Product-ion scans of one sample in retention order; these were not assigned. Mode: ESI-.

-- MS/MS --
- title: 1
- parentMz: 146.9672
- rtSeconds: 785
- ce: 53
m/z (Th)  rel. int. %
61.988  100.0
130.298  4.4
122.474  4.4
50.516  4.0
53.101  3.9

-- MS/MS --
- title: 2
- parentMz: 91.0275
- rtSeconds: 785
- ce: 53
m/z (Th)  rel. int. %
82.649  100.0
55.709  85.0
55.993  84.4
66.907  73.0
51.935  70.1

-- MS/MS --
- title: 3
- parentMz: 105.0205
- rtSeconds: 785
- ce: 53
m/z (Th)  rel. int. %
59.014  100.0
91.994  44.3
91.989  34.7
105.020  34.3
77.930  18.0
68.987  16.2

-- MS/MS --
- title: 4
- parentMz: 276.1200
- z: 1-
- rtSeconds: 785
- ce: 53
m/z (Th)  rel. int. %
276.123  100.0
113.074  90.3
91.990  89.2
74.025  87.2

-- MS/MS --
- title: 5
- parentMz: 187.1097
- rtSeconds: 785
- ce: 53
m/z (Th)  rel. int. %
91.992  100.0
132.291  74.4
56.666  70.1
126.425  68.4
127.714  67.2
62.003  59.4
61.558  57.1
54.220  55.8

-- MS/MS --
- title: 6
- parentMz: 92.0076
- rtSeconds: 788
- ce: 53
m/z (Th)  rel. int. %
71.042  100.0
77.475  84.2
60.689  79.4
54.130  71.8

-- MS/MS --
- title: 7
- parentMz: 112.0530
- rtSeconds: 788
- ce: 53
m/z (Th)  rel. int. %
112.053  100.0
78.743  3.4
108.560  3.4
77.392  3.1

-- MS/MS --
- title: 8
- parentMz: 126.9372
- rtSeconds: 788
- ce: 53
m/z (Th)  rel. int. %
82.947  100.0
91.988  20.8
91.993  16.9
87.114  12.6

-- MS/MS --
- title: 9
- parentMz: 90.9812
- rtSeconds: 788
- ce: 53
m/z (Th)  rel. int. %
56.156  100.0
66.999  82.4
50.996  80.0
52.900  79.0
51.482  77.1
51.352  68.9
51.708  64.9

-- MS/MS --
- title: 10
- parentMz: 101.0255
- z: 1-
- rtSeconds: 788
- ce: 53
m/z (Th)  rel. int. %
56.861  100.0
62.131  93.4

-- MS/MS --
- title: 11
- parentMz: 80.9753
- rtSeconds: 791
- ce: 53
m/z (Th)  rel. int. %
66.790  100.0
62.105  97.5
60.458  94.8

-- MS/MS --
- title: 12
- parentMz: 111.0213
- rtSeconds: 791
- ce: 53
m/z (Th)  rel. int. %
78.959  100.0
111.021  90.5
91.990  27.7

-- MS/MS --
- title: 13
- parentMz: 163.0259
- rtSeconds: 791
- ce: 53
m/z (Th)  rel. int. %
125.528  100.0
105.719  93.7
110.068  93.4
66.726  83.9
57.131  73.1

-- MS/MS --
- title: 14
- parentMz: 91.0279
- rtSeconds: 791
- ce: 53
m/z (Th)  rel. int. %
76.123  100.0
62.723  86.4
66.126  83.4
81.600  83.4
65.038  79.1
61.766  73.4

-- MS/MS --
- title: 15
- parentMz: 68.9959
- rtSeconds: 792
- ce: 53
m/z (Th)  rel. int. %
69.010  100.0

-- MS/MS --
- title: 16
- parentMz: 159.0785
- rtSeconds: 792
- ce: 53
m/z (Th)  rel. int. %
57.486  100.0
98.057  95.6
72.674  91.9
79.220  88.5

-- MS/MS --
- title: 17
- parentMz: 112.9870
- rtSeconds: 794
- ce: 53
m/z (Th)  rel. int. %
68.996  100.0
112.987  3.4
91.990  1.7

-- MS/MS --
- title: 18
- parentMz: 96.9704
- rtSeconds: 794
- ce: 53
m/z (Th)  rel. int. %
78.959  100.0
96.971  9.1
79.958  1.2

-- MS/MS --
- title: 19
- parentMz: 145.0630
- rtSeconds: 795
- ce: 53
m/z (Th)  rel. int. %
145.064  100.0
134.025  80.0
56.916  76.7
72.888  76.4

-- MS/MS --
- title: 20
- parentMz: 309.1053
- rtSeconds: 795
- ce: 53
m/z (Th)  rel. int. %
61.988  100.0
73.041  22.9
290.594  22.3
115.521  20.5
72.362  19.8
227.529  19.8
265.734  19.5
88.382  18.8
54.528  16.9
62.617  16.2
52.859  15.6
56.725  15.5

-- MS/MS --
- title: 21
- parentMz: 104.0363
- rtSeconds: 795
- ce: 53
m/z (Th)  rel. int. %
74.025  100.0
104.036  49.1
72.009  42.6
91.989  30.9

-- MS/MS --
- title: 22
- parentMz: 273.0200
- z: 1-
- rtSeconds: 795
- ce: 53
m/z (Th)  rel. int. %
68.996  100.0
91.990  66.4
89.026  42.7
91.994  35.5
188.954  33.6

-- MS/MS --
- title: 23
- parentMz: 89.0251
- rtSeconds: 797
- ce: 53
m/z (Th)  rel. int. %
89.025  100.0
71.014  3.2
87.009  1.8
50.421  1.5
54.505  1.2
59.360  1.2

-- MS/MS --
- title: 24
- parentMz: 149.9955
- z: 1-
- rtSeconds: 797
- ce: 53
m/z (Th)  rel. int. %
91.992  100.0
62.861  77.1
110.746  76.5
70.212  74.6
58.806  65.3

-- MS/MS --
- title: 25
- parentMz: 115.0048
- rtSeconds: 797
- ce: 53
m/z (Th)  rel. int. %
91.992  100.0
103.149  70.2
76.676  67.6
71.014  65.7
65.720  53.7

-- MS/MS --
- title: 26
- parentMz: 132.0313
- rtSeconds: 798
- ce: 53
m/z (Th)  rel. int. %
88.041  100.0
82.893  36.5
75.276  29.5

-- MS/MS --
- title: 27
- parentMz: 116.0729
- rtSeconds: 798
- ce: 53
m/z (Th)  rel. int. %
116.073  100.0
81.821  41.4
110.382  38.6
86.373  38.1
75.195  35.7

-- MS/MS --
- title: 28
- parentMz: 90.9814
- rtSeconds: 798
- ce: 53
m/z (Th)  rel. int. %
59.382  100.0
54.288  94.0
51.826  93.4
54.532  89.7
50.406  84.9

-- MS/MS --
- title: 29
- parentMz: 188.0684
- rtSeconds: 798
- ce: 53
m/z (Th)  rel. int. %
74.025  100.0
91.991  52.2
163.048  50.3
106.867  41.3

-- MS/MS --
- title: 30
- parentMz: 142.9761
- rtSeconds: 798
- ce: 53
m/z (Th)  rel. int. %
78.959  100.0
96.970  17.7
132.993  6.3
67.484  5.6

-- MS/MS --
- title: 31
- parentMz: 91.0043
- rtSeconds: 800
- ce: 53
m/z (Th)  rel. int. %
89.100  100.0
52.811  79.8
65.878  74.3
79.271  72.1
52.885  58.2

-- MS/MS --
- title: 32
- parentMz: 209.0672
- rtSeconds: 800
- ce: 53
m/z (Th)  rel. int. %
91.993  100.0
91.988  48.3
166.083  46.3
141.048  40.8

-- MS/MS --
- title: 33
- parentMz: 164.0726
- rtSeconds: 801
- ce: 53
m/z (Th)  rel. int. %
147.047  100.0
164.073  61.3
91.991  31.2
50.075  28.2
64.989  28.1
50.989  25.1

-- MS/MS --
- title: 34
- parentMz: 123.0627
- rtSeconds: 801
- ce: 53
m/z (Th)  rel. int. %
77.029  100.0
75.013  51.1
123.063  41.8
91.993  36.1
110.130  28.9
91.988  27.8

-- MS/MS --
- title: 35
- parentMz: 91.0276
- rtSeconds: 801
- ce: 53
m/z (Th)  rel. int. %
65.054  100.0
59.051  91.4
66.806  87.8
64.847  85.7
57.684  82.0
57.409  81.9
51.466  80.6
55.815  73.9
60.168  71.6
53.197  66.5

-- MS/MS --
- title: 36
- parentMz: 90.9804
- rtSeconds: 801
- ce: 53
m/z (Th)  rel. int. %
89.040  100.0
74.435  99.7
75.178  98.4
81.151  98.3
56.392  90.0

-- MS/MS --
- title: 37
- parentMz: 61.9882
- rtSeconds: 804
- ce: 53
m/z (Th)  rel. int. %
61.988  100.0

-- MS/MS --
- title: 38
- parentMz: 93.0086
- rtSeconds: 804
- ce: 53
m/z (Th)  rel. int. %
93.010  100.0
83.981  79.0
81.468  75.4

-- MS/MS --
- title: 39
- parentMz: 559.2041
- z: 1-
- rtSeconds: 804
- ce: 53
m/z (Th)  rel. int. %
78.959  100.0
242.081  9.7
168.044  8.0
302.101  6.7
152.997  2.5
91.991  1.7
96.970  1.6
322.253  1.4
309.680  1.4
290.782  1.3
305.299  1.3

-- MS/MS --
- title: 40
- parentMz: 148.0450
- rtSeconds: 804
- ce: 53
m/z (Th)  rel. int. %
61.507  100.0
92.235  98.5
71.162  94.1
67.386  87.4
60.280  79.5

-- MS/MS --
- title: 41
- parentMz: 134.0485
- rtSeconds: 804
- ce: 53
m/z (Th)  rel. int. %
134.049  100.0
107.038  47.3
116.008  37.1
72.017  24.6
92.026  14.8

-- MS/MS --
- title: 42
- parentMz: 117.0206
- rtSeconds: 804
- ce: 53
m/z (Th)  rel. int. %
73.030  100.0
91.990  45.8
117.021  31.8
51.292  13.3

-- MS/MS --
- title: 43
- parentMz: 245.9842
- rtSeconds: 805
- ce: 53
m/z (Th)  rel. int. %
61.988  100.0
91.991  31.2
237.047  14.0
83.895  12.4
82.949  12.3
51.975  11.3

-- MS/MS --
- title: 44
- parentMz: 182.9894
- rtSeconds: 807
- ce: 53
m/z (Th)  rel. int. %
68.996  100.0
112.987  25.4

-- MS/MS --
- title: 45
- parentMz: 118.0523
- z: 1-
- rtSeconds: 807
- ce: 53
m/z (Th)  rel. int. %
74.025  100.0
72.009  43.1
118.052  35.8
91.990  28.2

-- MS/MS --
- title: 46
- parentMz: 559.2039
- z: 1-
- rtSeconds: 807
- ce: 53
m/z (Th)  rel. int. %
78.959  100.0
242.081  7.6
168.044  6.8
243.084  4.6
91.989  3.6
302.102  3.5
314.281  2.2
93.050  2.2
120.968  2.1
76.972  2.1
128.826  2.0

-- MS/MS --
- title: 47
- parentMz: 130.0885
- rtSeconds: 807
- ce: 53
m/z (Th)  rel. int. %
130.089  100.0
88.041  67.5
78.298  52.0
83.489  42.7
89.792  40.3
50.838  39.4
51.967  39.2
54.248  34.6

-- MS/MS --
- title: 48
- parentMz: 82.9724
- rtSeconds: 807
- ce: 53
m/z (Th)  rel. int. %
55.329  100.0
53.764  94.3
58.625  93.2
56.821  91.1
55.609  82.6

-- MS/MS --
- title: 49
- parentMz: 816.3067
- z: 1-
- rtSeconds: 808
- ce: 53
m/z (Th)  rel. int. %
78.959  100.0
242.080  9.5
168.045  7.2
152.997  3.3
96.971  2.1
403.064  1.8
273.779  1.7
462.995  1.6
163.845  1.6
203.153  1.4
397.970  1.3
132.163  1.3
151.101  1.3

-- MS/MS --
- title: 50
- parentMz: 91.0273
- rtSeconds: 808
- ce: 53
m/z (Th)  rel. int. %
62.277  100.0
73.006  95.8
68.024  92.8
67.936  92.3
67.565  87.7

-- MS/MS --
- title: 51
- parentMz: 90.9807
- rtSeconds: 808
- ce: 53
m/z (Th)  rel. int. %
68.766  100.0
70.600  93.8

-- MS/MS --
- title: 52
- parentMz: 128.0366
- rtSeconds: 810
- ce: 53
m/z (Th)  rel. int. %
128.036  100.0
91.991  70.0
107.916  22.7
56.912  20.4

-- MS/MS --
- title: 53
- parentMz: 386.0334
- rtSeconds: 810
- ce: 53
m/z (Th)  rel. int. %
386.033  100.0
91.989  76.7
128.037  62.8
136.141  59.3
143.048  55.4
80.966  50.6
69.968  46.5
70.927  38.4

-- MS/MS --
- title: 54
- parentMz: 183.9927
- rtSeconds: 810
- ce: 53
m/z (Th)  rel. int. %
68.996  100.0
69.999  49.2
91.989  29.1
113.991  23.5
173.959  21.1
137.099  17.5
68.993  17.0

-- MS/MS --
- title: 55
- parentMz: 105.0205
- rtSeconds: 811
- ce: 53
m/z (Th)  rel. int. %
59.014  100.0
91.992  60.6
105.020  32.7
82.969  20.0

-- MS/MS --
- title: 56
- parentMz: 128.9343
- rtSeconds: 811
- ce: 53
m/z (Th)  rel. int. %
91.991  100.0
84.944  59.1
99.561  27.1
54.137  22.0

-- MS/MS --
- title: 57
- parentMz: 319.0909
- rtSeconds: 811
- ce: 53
m/z (Th)  rel. int. %
61.988  100.0
91.989  20.0
91.994  9.8
133.095  8.5
108.855  8.5

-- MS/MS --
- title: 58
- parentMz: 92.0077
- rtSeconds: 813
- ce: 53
m/z (Th)  rel. int. %
79.169  100.0
51.571  93.7

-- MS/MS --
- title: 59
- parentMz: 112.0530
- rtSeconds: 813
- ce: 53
m/z (Th)  rel. int. %
112.053  100.0
92.578  1.8
58.920  1.5

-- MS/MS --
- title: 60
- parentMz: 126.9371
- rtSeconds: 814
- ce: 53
m/z (Th)  rel. int. %
82.947  100.0
91.989  64.6
91.995  29.1
78.913  21.2

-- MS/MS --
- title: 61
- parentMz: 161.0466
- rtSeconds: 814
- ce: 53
m/z (Th)  rel. int. %
91.993  100.0
73.029  54.1
95.937  52.8
55.034  48.1

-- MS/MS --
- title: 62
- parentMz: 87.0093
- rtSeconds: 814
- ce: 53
m/z (Th)  rel. int. %
62.384  100.0
56.118  78.6

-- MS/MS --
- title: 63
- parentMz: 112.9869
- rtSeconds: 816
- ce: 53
m/z (Th)  rel. int. %
68.996  100.0
112.987  3.9
60.689  1.1
62.254  1.1
84.192  1.1
79.574  1.1

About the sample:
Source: Mus musculus
Acquired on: Thermo Q Exactive Orbitrap
Material: duodenum intestinal content
Time: 4 h after injection
Treatment: vehicle (saline)
Run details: sample source: Intestinal content; chromatography: HILIC; Merck SeQuant ZIC-HILIC (150 x 2.1 mm, 5 µm); treatment group: Vehicle
Project: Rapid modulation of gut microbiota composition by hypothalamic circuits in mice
